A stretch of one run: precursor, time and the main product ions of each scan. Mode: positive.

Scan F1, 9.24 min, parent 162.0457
Mz 55.0549 Int 100 | Mz 130.0248 Int 70 | Mz 146.0120 Int 33 | Mz 78.9676 Int 29 | Mz 100.0247 Int 26 | Mz 120.9806 Int 24 | Mz 121.0195 Int 16 | Mz 135.9914 Int 15 | Mz 112.0414 Int 13 | Mz 138.9910 Int 11

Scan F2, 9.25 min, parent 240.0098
Mz 199.0379 Int 100 | Mz 55.0549 Int 90 | Mz 71.9909 Int 66 | Mz 240.0103 Int 59 | Mz 144.9910 Int 43 | Mz 181.0274 Int 29 | Mz 114.0375 Int 25 | Mz 119.0527 Int 25 | Mz 222.0536 Int 9 | Mz 56.9654 Int 6

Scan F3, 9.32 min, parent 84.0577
Mz 84.0562 Int 100 | Mz 56.0501 Int 30 | Mz 67.0297 Int 3 | Mz 56.0204 Int 1

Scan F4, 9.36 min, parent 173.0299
Mz 122.0195 Int 100 | Mz 150.0142 Int 82 | Mz 99.0037 Int 53 | Mz 132.0037 Int 18 | Mz 97.0081 Int 16 | Mz 78.9976 Int 9 | Mz 173.0301 Int 8 | Mz 80.9932 Int 7 | Mz 60.9871 Int 7 | Mz 145.0351 Int 6

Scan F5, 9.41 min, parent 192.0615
Mz 128.0194 Int 100 | Mz 100.0247 Int 42 | Mz 86.9932 Int 33 | Mz 105.0036 Int 33 | Mz 146.0298 Int 17 | Mz 68.9828 Int 16 | Mz 82.0143 Int 14 | Mz 151.0352 Int 13 | Mz 110.0089 Int 11 | Mz 118.0350 Int 10

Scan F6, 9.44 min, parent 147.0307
Mz 124.0151 Int 100 | Mz 97.0080 Int 22 | Mz 78.9976 Int 14 | Mz 123.9645 Int 14 | Mz 64.9279 Int 13 | Mz 147.0308 Int 11 | Mz 60.9872 Int 11 | Mz 142.0255 Int 10 | Mz 122.0195 Int 5 | Mz 55.0549 Int 5

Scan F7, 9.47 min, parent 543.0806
Mz 98.9758 Int 100 | Mz 116.9861 Int 41 | Mz 56.9655 Int 32 | Mz 304.0885 Int 25 | Mz 286.0781 Int 23 | Mz 332.9618 Int 22 | Mz 158.9964 Int 9 | Mz 134.9965 Int 9 | Mz 177.0069 Int 4 | Mz 327.1046 Int 4

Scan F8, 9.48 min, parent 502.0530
Mz 98.9758 Int 100 | Mz 116.9862 Int 51 | Mz 56.9655 Int 32 | Mz 304.0889 Int 30 | Mz 286.0782 Int 26 | Mz 332.9619 Int 23 | Mz 158.9965 Int 13 | Mz 134.9966 Int 11 | Mz 177.0070 Int 7 | Mz 327.1053 Int 5

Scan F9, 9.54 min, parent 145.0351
Mz 122.0195 Int 100 | Mz 97.0080 Int 26 | Mz 78.9976 Int 17 | Mz 60.9871 Int 15 | Mz 121.9663 Int 12 | Mz 62.9297 Int 10 | Mz 145.0351 Int 7 | Mz 99.0037 Int 4 | Mz 93.0371 Int 4

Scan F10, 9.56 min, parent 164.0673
Mz 100.0248 Int 100 | Mz 118.0351 Int 40 | Mz 123.0405 Int 13 | Mz 82.0143 Int 12 | Mz 141.0509 Int 7 | Mz 105.0372 Int 3

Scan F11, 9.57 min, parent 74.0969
Mz 74.0970 Int 100 | Mz 56.0502 Int 14 | Mz 57.0705 Int 5 | Mz 57.0342 Int 4

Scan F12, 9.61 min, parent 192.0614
Mz 128.0195 Int 100 | Mz 100.0248 Int 48 | Mz 105.0036 Int 36 | Mz 86.9933 Int 34 | Mz 68.9828 Int 18 | Mz 146.0298 Int 17 | Mz 82.0143 Int 14 | Mz 151.0354 Int 13 | Mz 110.0090 Int 11 | Mz 118.0351 Int 9

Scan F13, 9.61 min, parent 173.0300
Mz 122.0195 Int 100 | Mz 150.0143 Int 83 | Mz 99.0037 Int 47 | Mz 132.0037 Int 21 | Mz 80.9933 Int 12 | Mz 60.9871 Int 11 | Mz 78.9976 Int 9 | Mz 97.0080 Int 9 | Mz 104.0090 Int 6 | Mz 173.0301 Int 6

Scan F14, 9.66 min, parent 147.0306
Mz 124.0151 Int 100 | Mz 97.0080 Int 21 | Mz 123.9645 Int 14 | Mz 64.9279 Int 14 | Mz 78.9976 Int 12 | Mz 142.0255 Int 11 | Mz 60.9871 Int 10 | Mz 147.0307 Int 10 | Mz 56.0582 Int 5 | Mz 122.0193 Int 4

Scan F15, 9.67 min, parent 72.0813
Mz 72.0814 Int 100 | Mz 55.0549 Int 42 | Mz 57.0579 Int 14

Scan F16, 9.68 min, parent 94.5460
Mz 71.0297 Int 100 | Mz 72.0285 Int 34 | Mz 62.0244 Int 27 | Mz 83.0378 Int 13 | Mz 63.0233 Int 9 | Mz 80.0348 Int 5 | Mz 83.0151 Int 5 | Mz 60.0221 Int 3

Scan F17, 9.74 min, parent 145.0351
Mz 122.0194 Int 100 | Mz 97.0080 Int 26 | Mz 121.9663 Int 18 | Mz 62.9297 Int 16 | Mz 78.9976 Int 15 | Mz 60.9871 Int 14 | Mz 145.0352 Int 7 | Mz 99.0037 Int 3

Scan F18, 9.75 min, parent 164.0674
Mz 100.0248 Int 100 | Mz 118.0351 Int 41 | Mz 82.0143 Int 15 | Mz 123.0405 Int 14 | Mz 141.0509 Int 7 | Mz 105.0372 Int 4

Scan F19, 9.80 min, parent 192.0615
Mz 128.0195 Int 100 | Mz 100.0248 Int 40 | Mz 105.0037 Int 33 | Mz 86.9933 Int 28 | Mz 68.9828 Int 16 | Mz 146.0298 Int 15 | Mz 151.0352 Int 12 | Mz 118.0352 Int 11 | Mz 82.0144 Int 11 | Mz 110.0090 Int 10

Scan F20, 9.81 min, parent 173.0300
Mz 122.0195 Int 100 | Mz 150.0143 Int 84 | Mz 99.0037 Int 46 | Mz 132.0038 Int 19 | Mz 97.0081 Int 10 | Mz 80.9933 Int 9 | Mz 60.9871 Int 9 | Mz 78.9976 Int 8 | Mz 104.0090 Int 6 | Mz 173.0303 Int 6

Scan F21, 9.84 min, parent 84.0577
Mz 84.0562 Int 100 | Mz 56.0502 Int 38 | Mz 67.0297 Int 3

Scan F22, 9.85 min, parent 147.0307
Mz 124.0152 Int 100 | Mz 97.0081 Int 23 | Mz 64.9279 Int 14 | Mz 123.9645 Int 14 | Mz 147.0309 Int 12 | Mz 60.9871 Int 11 | Mz 78.9976 Int 11 | Mz 142.0255 Int 10 | Mz 56.0583 Int 5 | Mz 99.0037 Int 5

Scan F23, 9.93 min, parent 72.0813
Mz 72.0814 Int 100 | Mz 55.0549 Int 41 | Mz 57.0580 Int 14 | Mz 56.0501 Int 1

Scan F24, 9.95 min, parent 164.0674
Mz 100.0247 Int 100 | Mz 118.0351 Int 39 | Mz 123.0405 Int 14 | Mz 82.0143 Int 13 | Mz 141.0508 Int 7 | Mz 105.0371 Int 3

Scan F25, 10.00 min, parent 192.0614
Mz 69.0705 Int 100 | Mz 128.0194 Int 93 | Mz 128.0530 Int 70 | Mz 105.0036 Int 37 | Mz 100.0247 Int 34 | Mz 86.9932 Int 26 | Mz 71.9909 Int 21 | Mz 146.0297 Int 18 | Mz 68.9828 Int 16 | Mz 133.0682 Int 15

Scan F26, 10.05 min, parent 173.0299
Mz 122.0194 Int 100 | Mz 150.0141 Int 84 | Mz 99.0036 Int 46 | Mz 132.0036 Int 20 | Mz 97.0080 Int 12 | Mz 80.9932 Int 11 | Mz 60.9871 Int 10 | Mz 78.9976 Int 10 | Mz 173.0301 Int 7 | Mz 104.0089 Int 6

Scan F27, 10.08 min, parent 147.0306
Mz 124.0151 Int 100 | Mz 97.0080 Int 17 | Mz 123.9645 Int 14 | Mz 64.9279 Int 13 | Mz 78.9976 Int 13 | Mz 147.0308 Int 12 | Mz 142.0255 Int 11 | Mz 60.9871 Int 10 | Mz 122.0194 Int 5 | Mz 99.0036 Int 4

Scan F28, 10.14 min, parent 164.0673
Mz 100.0248 Int 100 | Mz 118.0351 Int 35 | Mz 82.0143 Int 13 | Mz 123.0405 Int 12 | Mz 141.0508 Int 7 | Mz 105.0372 Int 3

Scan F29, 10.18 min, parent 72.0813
Mz 72.0814 Int 100 | Mz 55.0549 Int 45 | Mz 57.0580 Int 16 | Mz 53.0393 Int 1

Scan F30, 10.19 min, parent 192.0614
Mz 128.0195 Int 100 | Mz 100.0248 Int 40 | Mz 105.0037 Int 34 | Mz 86.9932 Int 32 | Mz 68.9828 Int 18 | Mz 146.0298 Int 18 | Mz 151.0353 Int 15 | Mz 82.0143 Int 14 | Mz 128.0530 Int 12 | Mz 69.0705 Int 11

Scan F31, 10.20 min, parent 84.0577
Mz 84.0562 Int 100 | Mz 56.0502 Int 41 | Mz 67.0297 Int 2 | Mz 81.1073 Int 2 | Mz 52.9466 Int 2 | Mz 63.8911 Int 2

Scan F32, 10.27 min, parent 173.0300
Mz 122.0194 Int 100 | Mz 150.0142 Int 85 | Mz 99.0037 Int 49 | Mz 132.0037 Int 20 | Mz 80.9932 Int 12 | Mz 60.9871 Int 11 | Mz 97.0080 Int 10 | Mz 78.9976 Int 10 | Mz 173.0302 Int 8 | Mz 104.0090 Int 6

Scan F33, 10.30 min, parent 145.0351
Mz 122.0195 Int 100 | Mz 97.0081 Int 26 | Mz 78.9977 Int 17 | Mz 60.9872 Int 17 | Mz 121.9664 Int 10 | Mz 62.9297 Int 9 | Mz 145.0352 Int 8 | Mz 93.0371 Int 4

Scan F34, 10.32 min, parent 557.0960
Mz 98.9757 Int 100 | Mz 116.9861 Int 43 | Mz 300.0938 Int 41 | Mz 56.9655 Int 40 | Mz 332.9617 Int 24 | Mz 318.1044 Int 20 | Mz 134.9965 Int 12 | Mz 158.9965 Int 10 | Mz 341.1202 Int 6 | Mz 242.0884 Int 5

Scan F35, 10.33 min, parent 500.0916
Mz 284.1163 Int 100 | Mz 119.0191 Int 49 | Mz 158.9961 Int 48 | Mz 143.0189 Int 41 | Mz 101.0087 Int 40 | Mz 161.0295 Int 26 | Mz 116.9857 Int 26 | Mz 134.9961 Int 25 | Mz 302.1266 Int 23 | Mz 221.0504 Int 20

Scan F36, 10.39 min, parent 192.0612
Mz 128.0194 Int 100 | Mz 100.0248 Int 47 | Mz 105.0036 Int 37 | Mz 86.9933 Int 29 | Mz 146.0298 Int 16 | Mz 151.0353 Int 15 | Mz 68.9827 Int 14 | Mz 82.0143 Int 12 | Mz 118.0352 Int 11 | Mz 110.0089 Int 9

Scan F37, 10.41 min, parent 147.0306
Mz 124.0151 Int 100 | Mz 97.0080 Int 21 | Mz 147.0309 Int 12 | Mz 78.9976 Int 12 | Mz 123.9645 Int 12 | Mz 142.0255 Int 10 | Mz 64.9279 Int 10 | Mz 60.9871 Int 10 | Mz 99.0036 Int 4 | Mz 122.0194 Int 4

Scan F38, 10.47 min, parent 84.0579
Mz 84.0562 Int 100 | Mz 56.0502 Int 41 | Mz 61.9547 Int 1

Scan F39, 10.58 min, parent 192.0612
Mz 128.0194 Int 100 | Mz 100.0247 Int 40 | Mz 105.0036 Int 34 | Mz 86.9932 Int 25 | Mz 146.0299 Int 16 | Mz 68.9828 Int 16 | Mz 151.0353 Int 15 | Mz 118.0352 Int 11 | Mz 82.0143 Int 10 | Mz 110.0089 Int 8

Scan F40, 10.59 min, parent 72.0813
Mz 72.0814 Int 100 | Mz 55.0549 Int 40 | Mz 57.0580 Int 14

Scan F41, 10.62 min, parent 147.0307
Mz 124.0151 Int 100 | Mz 97.0080 Int 16 | Mz 64.9279 Int 15 | Mz 60.9872 Int 14 | Mz 78.9976 Int 14 | Mz 147.0309 Int 13 | Mz 123.9645 Int 13 | Mz 142.0254 Int 10 | Mz 122.0193 Int 5 | Mz 56.0583 Int 4

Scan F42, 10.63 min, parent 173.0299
Mz 122.0195 Int 100 | Mz 150.0142 Int 85 | Mz 99.0037 Int 49 | Mz 132.0037 Int 19 | Mz 80.9932 Int 12 | Mz 60.9871 Int 11 | Mz 97.0080 Int 10 | Mz 78.9976 Int 9 | Mz 173.0302 Int 8 | Mz 104.0090 Int 8

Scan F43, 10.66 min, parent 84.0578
Mz 84.0562 Int 100 | Mz 56.0501 Int 39 | Mz 67.0298 Int 2 | Mz 80.0484 Int 2 | Mz 58.0857 Int 2

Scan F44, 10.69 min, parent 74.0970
Mz 74.0971 Int 100 | Mz 56.0501 Int 13 | Mz 57.0705 Int 5 | Mz 57.0342 Int 4 | Mz 60.0316 Int 1

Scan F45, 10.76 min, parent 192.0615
Mz 128.0194 Int 100 | Mz 100.0247 Int 50 | Mz 105.0036 Int 35 | Mz 86.9932 Int 31 | Mz 68.9828 Int 20 | Mz 151.0353 Int 17 | Mz 146.0298 Int 16 | Mz 118.0351 Int 15 | Mz 82.0143 Int 14 | Mz 174.1357 Int 11

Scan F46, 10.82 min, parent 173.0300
Mz 122.0194 Int 100 | Mz 150.0142 Int 86 | Mz 99.0037 Int 46 | Mz 132.0036 Int 19 | Mz 97.0080 Int 10 | Mz 78.9976 Int 9 | Mz 173.0301 Int 9 | Mz 60.9871 Int 9 | Mz 80.9932 Int 8 | Mz 145.0352 Int 6

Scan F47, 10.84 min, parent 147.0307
Mz 124.0151 Int 100 | Mz 97.0080 Int 20 | Mz 123.9645 Int 14 | Mz 64.9279 Int 14 | Mz 60.9871 Int 13 | Mz 147.0309 Int 13 | Mz 78.9976 Int 12 | Mz 142.0255 Int 9 | Mz 122.0194 Int 5 | Mz 56.0583 Int 4

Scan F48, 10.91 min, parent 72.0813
Mz 72.0814 Int 100 | Mz 55.0549 Int 39 | Mz 57.0580 Int 12

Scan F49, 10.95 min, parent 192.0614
Mz 128.0194 Int 100 | Mz 100.0247 Int 46 | Mz 105.0036 Int 36 | Mz 86.9932 Int 28 | Mz 146.0298 Int 18 | Mz 68.9828 Int 17 | Mz 151.0352 Int 15 | Mz 82.0143 Int 14 | Mz 118.0351 Int 10 | Mz 110.0089 Int 9

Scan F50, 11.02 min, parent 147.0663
Mz 124.0151 Int 100 | Mz 97.0080 Int 17 | Mz 60.9871 Int 14 | Mz 123.9645 Int 12 | Mz 64.9279 Int 12 | Mz 78.9976 Int 11 | Mz 142.0254 Int 10 | Mz 122.0193 Int 4 | Mz 56.0582 Int 3

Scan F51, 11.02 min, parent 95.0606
Mz 72.0285 Int 100 | Mz 63.0232 Int 20 | Mz 81.0337 Int 3

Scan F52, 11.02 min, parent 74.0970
Mz 74.0970 Int 100 | Mz 56.0501 Int 16 | Mz 57.0705 Int 6 | Mz 57.0341 Int 5

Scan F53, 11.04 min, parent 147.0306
Mz 124.0151 Int 100 | Mz 97.0080 Int 21 | Mz 123.9644 Int 13 | Mz 147.0308 Int 13 | Mz 78.9976 Int 13 | Mz 64.9279 Int 12 | Mz 142.0254 Int 11 | Mz 60.9871 Int 10 | Mz 122.0194 Int 4 | Mz 56.0582 Int 3

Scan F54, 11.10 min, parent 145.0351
Mz 122.0195 Int 100 | Mz 97.0081 Int 23 | Mz 121.9663 Int 19 | Mz 78.9976 Int 17 | Mz 60.9872 Int 15 | Mz 62.9297 Int 15 | Mz 145.0351 Int 7 | Mz 104.0091 Int 4 | Mz 93.0370 Int 3

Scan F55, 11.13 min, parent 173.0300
Mz 122.0194 Int 100 | Mz 150.0142 Int 80 | Mz 99.0037 Int 45 | Mz 132.0037 Int 18 | Mz 80.9932 Int 11 | Mz 60.9871 Int 10 | Mz 97.0080 Int 10 | Mz 78.9976 Int 8 | Mz 173.0301 Int 8 | Mz 104.0090 Int 6

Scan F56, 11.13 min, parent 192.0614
Mz 128.0194 Int 100 | Mz 100.0248 Int 48 | Mz 105.0036 Int 33 | Mz 86.9932 Int 31 | Mz 68.9828 Int 20 | Mz 151.0352 Int 18 | Mz 146.0298 Int 17 | Mz 82.0143 Int 14 | Mz 118.0351 Int 13 | Mz 110.0089 Int 9

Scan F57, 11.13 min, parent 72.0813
Mz 72.0814 Int 100 | Mz 55.0549 Int 42 | Mz 57.0580 Int 14 | Mz 53.0393 Int 1

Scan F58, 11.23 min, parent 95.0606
Mz 72.0285 Int 100 | Mz 63.0233 Int 22 | Mz 81.0336 Int 3

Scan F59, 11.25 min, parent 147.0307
Mz 124.0151 Int 100 | Mz 97.0080 Int 23 | Mz 123.9645 Int 16 | Mz 64.9279 Int 16 | Mz 147.0309 Int 15 | Mz 78.9976 Int 12 | Mz 142.0254 Int 10 | Mz 60.9871 Int 9 | Mz 56.0582 Int 5 | Mz 122.0194 Int 4

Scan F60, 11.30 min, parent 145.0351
Mz 122.0194 Int 100 | Mz 121.9663 Int 24 | Mz 97.0080 Int 23 | Mz 62.9297 Int 20 | Mz 78.9976 Int 19 | Mz 60.9871 Int 15 | Mz 145.0351 Int 8 | Mz 104.0090 Int 4

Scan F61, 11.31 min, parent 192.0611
Mz 128.0194 Int 100 | Mz 100.0247 Int 44 | Mz 105.0036 Int 34 | Mz 86.9932 Int 34 | Mz 151.0352 Int 18 | Mz 146.0297 Int 17 | Mz 68.9828 Int 16 | Mz 82.0143 Int 14 | Mz 110.0090 Int 13 | Mz 118.0351 Int 12

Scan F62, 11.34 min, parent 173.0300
Mz 122.0194 Int 100 | Mz 150.0142 Int 92 | Mz 99.0037 Int 45 | Mz 132.0037 Int 21 | Mz 80.9932 Int 13 | Mz 60.9871 Int 11 | Mz 78.9976 Int 10 | Mz 173.0302 Int 9 | Mz 97.0080 Int 8 | Mz 104.0090 Int 8

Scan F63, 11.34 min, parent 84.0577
Mz 84.0561 Int 100 | Mz 56.0501 Int 38 | Mz 72.9557 Int 3

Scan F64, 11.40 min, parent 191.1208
Mz 140.0298 Int 100 | Mz 105.9633 Int 89 | Mz 168.0247 Int 76 | Mz 108.9045 Int 25 | Mz 150.0143 Int 24 | Mz 149.9525 Int 21 | Mz 116.9666 Int 17 | Mz 167.9770 Int 14 | Mz 163.0457 Int 13 | Mz 139.9822 Int 13

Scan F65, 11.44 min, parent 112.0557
Mz 89.0025 Int 100 | Mz 98.0077 Int 24 | Mz 89.0402 Int 18 | Mz 70.0657 Int 14 | Mz 100.0246 Int 12 | Mz 80.0350 Int 9 | Mz 79.9972 Int 8 | Mz 59.9309 Int 4 | Mz 70.9424 Int 4 | Mz 104.9519 Int 3

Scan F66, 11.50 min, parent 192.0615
Mz 128.0194 Int 100 | Mz 100.0248 Int 42 | Mz 105.0036 Int 31 | Mz 86.9932 Int 30 | Mz 68.9828 Int 23 | Mz 151.0352 Int 18 | Mz 146.0298 Int 18 | Mz 82.0144 Int 15 | Mz 118.0351 Int 11 | Mz 110.0089 Int 10

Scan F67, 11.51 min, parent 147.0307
Mz 124.0151 Int 100 | Mz 64.9279 Int 27 | Mz 123.9645 Int 25 | Mz 97.0080 Int 23 | Mz 147.0309 Int 14 | Mz 78.9976 Int 12 | Mz 142.0255 Int 10 | Mz 60.9871 Int 9 | Mz 122.0194 Int 5 | Mz 99.0037 Int 3

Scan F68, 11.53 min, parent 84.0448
Mz 84.0449 Int 100 | Mz 56.0502 Int 17 | Mz 55.9049 Int 1

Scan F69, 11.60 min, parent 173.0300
Mz 122.0194 Int 100 | Mz 150.0142 Int 88 | Mz 99.0037 Int 45 | Mz 132.0036 Int 21 | Mz 60.9871 Int 11 | Mz 80.9932 Int 11 | Mz 90.9037 Int 9 | Mz 173.0301 Int 8 | Mz 78.9976 Int 8 | Mz 97.0080 Int 8

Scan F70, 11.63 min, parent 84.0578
Mz 84.0561 Int 100 | Mz 56.0501 Int 46 | Mz 72.1044 Int 2 | Mz 72.0376 Int 2 | Mz 62.0109 Int 2

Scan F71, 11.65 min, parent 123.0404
Mz 56.9655 Int 100 | Mz 79.0184 Int 56 | Mz 100.0247 Int 34 | Mz 70.0132 Int 18 | Mz 118.0352 Int 8 | Mz 91.0281 Int 7 | Mz 88.0237 Int 6 | Mz 82.0144 Int 5 | Mz 80.0501 Int 5 | Mz 123.0405 Int 4

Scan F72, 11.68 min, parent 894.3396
Mz 675.2658 Int 100 | Mz 497.1819 Int 45 | Mz 482.1587 Int 22 | Mz 657.2560 Int 16 | Mz 483.1662 Int 16 | Mz 644.2474 Int 16 | Mz 469.1503 Int 14 | Mz 496.1736 Int 12 | Mz 481.1500 Int 11 | Mz 467.1348 Int 10

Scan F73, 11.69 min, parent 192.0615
Mz 128.0194 Int 100 | Mz 100.0247 Int 41 | Mz 105.0036 Int 29 | Mz 86.9932 Int 28 | Mz 68.9828 Int 17 | Mz 151.0353 Int 15 | Mz 146.0299 Int 14 | Mz 82.0143 Int 12 | Mz 118.0351 Int 11 | Mz 110.0089 Int 10

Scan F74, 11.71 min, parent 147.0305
Mz 124.0151 Int 100 | Mz 123.9645 Int 25 | Mz 64.9279 Int 25 | Mz 97.0080 Int 18 | Mz 147.0308 Int 15 | Mz 142.0254 Int 12 | Mz 78.9976 Int 11 | Mz 60.9871 Int 10 | Mz 122.0193 Int 4 | Mz 99.0036 Int 3

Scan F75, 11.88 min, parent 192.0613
Mz 128.0195 Int 100 | Mz 100.0248 Int 43 | Mz 105.0036 Int 34 | Mz 86.9932 Int 33 | Mz 151.0353 Int 20 | Mz 68.9828 Int 18 | Mz 146.0298 Int 16 | Mz 82.0144 Int 15 | Mz 118.0352 Int 11 | Mz 110.0090 Int 9

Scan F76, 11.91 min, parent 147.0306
Mz 124.0151 Int 100 | Mz 64.9279 Int 23 | Mz 123.9645 Int 23 | Mz 97.0080 Int 18 | Mz 147.0309 Int 14 | Mz 78.9976 Int 13 | Mz 60.9871 Int 10 | Mz 142.0255 Int 9 | Mz 122.0194 Int 5 | Mz 56.0582 Int 3

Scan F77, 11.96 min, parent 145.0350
Mz 122.0194 Int 100 | Mz 121.9663 Int 36 | Mz 62.9297 Int 31 | Mz 97.0080 Int 22 | Mz 78.9976 Int 20 | Mz 60.9871 Int 15 | Mz 145.0352 Int 8 | Mz 104.0089 Int 4 | Mz 103.9559 Int 3

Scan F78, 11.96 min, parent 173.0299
Mz 122.0194 Int 100 | Mz 150.0142 Int 82 | Mz 99.0037 Int 47 | Mz 132.0037 Int 18 | Mz 97.0080 Int 11 | Mz 173.0301 Int 10 | Mz 78.9976 Int 9 | Mz 80.9932 Int 8 | Mz 60.9871 Int 8 | Mz 90.9037 Int 8

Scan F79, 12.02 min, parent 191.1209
Mz 140.0298 Int 100 | Mz 105.9633 Int 87 | Mz 168.0246 Int 56 | Mz 108.9045 Int 32 | Mz 138.0342 Int 19 | Mz 149.9528 Int 18 | Mz 150.0141 Int 17 | Mz 122.0194 Int 16 | Mz 59.0498 Int 14 | Mz 167.9633 Int 12

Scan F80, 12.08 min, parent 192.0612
Mz 128.0194 Int 100 | Mz 100.0248 Int 42 | Mz 105.0036 Int 35 | Mz 86.9932 Int 30 | Mz 151.0353 Int 21 | Mz 68.9828 Int 18 | Mz 146.0298 Int 18 | Mz 82.0143 Int 15 | Mz 110.0090 Int 12 | Mz 118.0351 Int 10

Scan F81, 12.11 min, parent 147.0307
Mz 124.0151 Int 100 | Mz 123.9645 Int 24 | Mz 64.9279 Int 21 | Mz 97.0080 Int 21 | Mz 147.0308 Int 16 | Mz 78.9976 Int 13 | Mz 142.0255 Int 12 | Mz 60.9871 Int 10 | Mz 122.0194 Int 4 | Mz 99.0036 Int 3

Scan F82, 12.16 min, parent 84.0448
Mz 84.0450 Int 100 | Mz 56.0502 Int 18 | Mz 61.0459 Int 1 | Mz 67.0298 Int 1 | Mz 62.0874 Int 1

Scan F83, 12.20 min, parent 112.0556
Mz 89.0025 Int 100 | Mz 98.0077 Int 20 | Mz 70.0658 Int 14 | Mz 80.0349 Int 12 | Mz 89.0401 Int 10 | Mz 100.0247 Int 7 | Mz 79.9972 Int 7 | Mz 59.9309 Int 4 | Mz 70.9424 Int 3

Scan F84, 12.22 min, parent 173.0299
Mz 122.0195 Int 100 | Mz 150.0142 Int 85 | Mz 99.0037 Int 48 | Mz 132.0037 Int 19 | Mz 60.9871 Int 11 | Mz 173.0301 Int 11 | Mz 97.0080 Int 10 | Mz 78.9976 Int 10 | Mz 80.9932 Int 10 | Mz 145.0352 Int 8

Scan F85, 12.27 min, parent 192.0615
Mz 128.0194 Int 100 | Mz 100.0247 Int 42 | Mz 105.0036 Int 34 | Mz 86.9932 Int 31 | Mz 151.0352 Int 21 | Mz 68.9828 Int 18 | Mz 146.0298 Int 17 | Mz 82.0143 Int 13 | Mz 110.0090 Int 10 | Mz 118.0352 Int 10

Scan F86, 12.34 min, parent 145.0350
Mz 122.0194 Int 100 | Mz 121.9663 Int 39 | Mz 62.9297 Int 33 | Mz 97.0080 Int 26 | Mz 78.9976 Int 17 | Mz 60.9871 Int 13 | Mz 145.0351 Int 9 | Mz 93.0370 Int 4 | Mz 103.9558 Int 4

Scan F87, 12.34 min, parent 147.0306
Mz 124.0151 Int 100 | Mz 64.9279 Int 22 | Mz 97.0080 Int 21 | Mz 123.9645 Int 19 | Mz 147.0308 Int 16 | Mz 78.9976 Int 12 | Mz 60.9871 Int 11 | Mz 142.0254 Int 11 | Mz 122.0194 Int 4 | Mz 56.0582 Int 3

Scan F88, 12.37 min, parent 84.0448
Mz 84.0449 Int 100 | Mz 56.0501 Int 18 | Mz 67.0297 Int 1 | Mz 73.8934 Int 1 | Mz 64.0767 Int 1

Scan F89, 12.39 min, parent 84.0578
Mz 84.0562 Int 100 | Mz 56.0501 Int 61 | Mz 67.0297 Int 3

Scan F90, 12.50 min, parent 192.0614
Mz 128.0194 Int 100 | Mz 100.0247 Int 41 | Mz 105.0036 Int 31 | Mz 86.9932 Int 27 | Mz 151.0353 Int 19 | Mz 68.9827 Int 17 | Mz 146.0298 Int 15 | Mz 82.0143 Int 13 | Mz 118.0351 Int 11 | Mz 110.0089 Int 9

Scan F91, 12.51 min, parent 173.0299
Mz 122.0194 Int 100 | Mz 150.0142 Int 89 | Mz 99.0037 Int 44 | Mz 132.0037 Int 18 | Mz 173.0301 Int 13 | Mz 97.0080 Int 11 | Mz 80.9932 Int 9 | Mz 78.9976 Int 9 | Mz 60.9871 Int 9 | Mz 145.0352 Int 8

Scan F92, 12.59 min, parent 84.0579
Mz 84.0561 Int 100 | Mz 56.0502 Int 60 | Mz 78.9156 Int 5 | Mz 81.9962 Int 4 | Mz 61.0010 Int 4 | Mz 55.9328 Int 4

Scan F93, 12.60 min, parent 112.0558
Mz 89.0025 Int 100 | Mz 98.0077 Int 24 | Mz 89.0402 Int 11 | Mz 70.0657 Int 10 | Mz 80.0349 Int 8 | Mz 79.9972 Int 8 | Mz 100.0248 Int 7 | Mz 59.9310 Int 6

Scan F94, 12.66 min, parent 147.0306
Mz 124.0151 Int 100 | Mz 64.9279 Int 23 | Mz 97.0081 Int 22 | Mz 123.9645 Int 20 | Mz 147.0309 Int 19 | Mz 78.9976 Int 13 | Mz 60.9871 Int 11 | Mz 142.0255 Int 11 | Mz 122.0194 Int 5 | Mz 99.0037 Int 3

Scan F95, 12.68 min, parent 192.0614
Mz 128.0194 Int 100 | Mz 100.0247 Int 40 | Mz 105.0036 Int 38 | Mz 86.9932 Int 31 | Mz 151.0352 Int 20 | Mz 68.9828 Int 18 | Mz 146.0298 Int 16 | Mz 118.0352 Int 13 | Mz 82.0143 Int 12 | Mz 110.0089 Int 11

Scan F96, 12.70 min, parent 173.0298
Mz 122.0194 Int 100 | Mz 150.0142 Int 83 | Mz 99.0037 Int 46 | Mz 132.0036 Int 18 | Mz 97.0080 Int 14 | Mz 173.0301 Int 12 | Mz 145.0352 Int 9 | Mz 78.9976 Int 9 | Mz 80.9932 Int 8 | Mz 60.9871 Int 7

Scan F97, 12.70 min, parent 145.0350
Mz 122.0195 Int 100 | Mz 62.9297 Int 45 | Mz 121.9664 Int 45 | Mz 97.0081 Int 28 | Mz 78.9976 Int 21 | Mz 60.9871 Int 17 | Mz 145.0352 Int 13 | Mz 103.9560 Int 4 | Mz 93.0372 Int 4 | Mz 99.0037 Int 4

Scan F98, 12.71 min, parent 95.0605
Mz 72.0285 Int 100 | Mz 63.0233 Int 21

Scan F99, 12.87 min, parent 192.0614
Mz 128.0194 Int 100 | Mz 100.0247 Int 42 | Mz 105.0036 Int 33 | Mz 86.9932 Int 25 | Mz 151.0353 Int 18 | Mz 68.9828 Int 18 | Mz 146.0298 Int 15 | Mz 82.0143 Int 13 | Mz 110.0090 Int 12 | Mz 118.0352 Int 10

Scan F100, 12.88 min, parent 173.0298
Mz 122.0194 Int 100 | Mz 150.0142 Int 78 | Mz 99.0037 Int 47 | Mz 132.0036 Int 16 | Mz 97.0080 Int 14 | Mz 173.0301 Int 14 | Mz 145.0352 Int 11 | Mz 78.9976 Int 9 | Mz 60.9871 Int 7 | Mz 80.9932 Int 7

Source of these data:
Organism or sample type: Arabidopsis thaliana
Mass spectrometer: Q Exactive
Study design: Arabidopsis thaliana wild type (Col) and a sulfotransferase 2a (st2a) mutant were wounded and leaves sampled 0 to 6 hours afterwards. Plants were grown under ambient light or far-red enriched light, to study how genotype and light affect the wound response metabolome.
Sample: genotype: sulfotransferase 2a mutant; setting: far-red enriched light; time: 1 h after wounding; extract: methanol-water (1:1); treatment: wounding; method: C18 reverse phase, positive ESI, Q Exactive; material: leaves
Data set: Athaliana WT mutant 0-6h positive mode
MassIVE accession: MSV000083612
